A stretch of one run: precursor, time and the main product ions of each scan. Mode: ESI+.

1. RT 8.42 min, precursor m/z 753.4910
146.9826;1.60
184.0717;12.16
231.1770;1.03
382.1836;1.07
404.1588;1.28
413.2585;1.99
611.5388;3.60
612.5474;1.44
694.5123;1.10
753.4893;100.00

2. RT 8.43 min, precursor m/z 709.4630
184.0703;2.46
283.1722;0.67
295.1726;0.71
390.1147;2.24
391.1224;0.67
404.1615;0.91
407.2916;1.63
413.2641;1.47
446.1761;1.09
709.4641;100.00

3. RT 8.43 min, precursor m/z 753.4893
184.0732;10.99
185.0806;0.87
365.1422;0.86
413.2672;2.38
414.2709;1.78
570.5148;1.05
611.5217;2.57
612.5445;1.62
695.4788;1.04
753.4915;100.00

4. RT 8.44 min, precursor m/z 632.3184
334.0830;6.43
404.1635;100.00
405.1686;23.30
406.1659;5.39
453.1394;13.20
454.1425;3.56
481.3095;4.96
632.3193;6.88

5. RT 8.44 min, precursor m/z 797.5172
149.0208;2.36
184.0726;100.00
185.0760;5.56
382.1841;2.25
413.2569;3.78
613.4752;4.69
615.4991;3.47
737.4789;4.37
739.4849;3.50
797.5201;74.85

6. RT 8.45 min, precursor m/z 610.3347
161.0946;3.14
175.1116;1.48
227.0627;3.46
231.1723;8.25
232.1769;1.82
382.1812;5.84
459.2267;1.35
459.3211;22.17
460.3247;7.17
610.3314;100.00

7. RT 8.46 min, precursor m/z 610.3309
161.0942;3.08
175.1105;1.61
227.0656;2.33
231.1736;6.42
382.1833;4.20
383.1843;1.14
459.3218;26.29
460.3239;7.82
461.3324;1.34
610.3315;100.00

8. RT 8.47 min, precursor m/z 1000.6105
413.2639;3.15
610.3318;100.00
611.3354;40.11
612.3359;11.19
613.3292;2.19

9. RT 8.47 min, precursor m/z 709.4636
184.0705;3.52
215.1456;1.47
231.1743;3.89
232.1735;1.34
382.1786;3.63
404.1621;2.49
418.1725;1.76
454.1529;1.60
540.2979;2.66
709.4674;100.00

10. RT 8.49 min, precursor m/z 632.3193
231.1749;3.25
334.0875;6.18
404.1638;100.00
405.1683;23.83
406.1654;5.93
453.1400;12.30
454.1413;3.18
479.3481;2.33
630.3544;9.31
632.3204;7.95

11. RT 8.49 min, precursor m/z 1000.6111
413.2663;3.35
610.3316;100.00
611.2203;2.69
611.3359;40.33
612.3350;11.44
613.3294;2.25
614.3257;24.27
615.3306;4.47

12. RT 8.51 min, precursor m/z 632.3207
334.0858;5.42
404.1633;100.00
405.1685;24.56
406.1590;5.58
453.1378;13.10
454.1393;4.00
479.3466;5.43
605.4178;4.97
630.3587;17.47
632.3228;6.18

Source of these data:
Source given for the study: animalia
Acquired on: maXis
Preparation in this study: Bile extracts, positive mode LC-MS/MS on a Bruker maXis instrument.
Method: positive mode LC-MS/MS, maXis
Material: bile
Project: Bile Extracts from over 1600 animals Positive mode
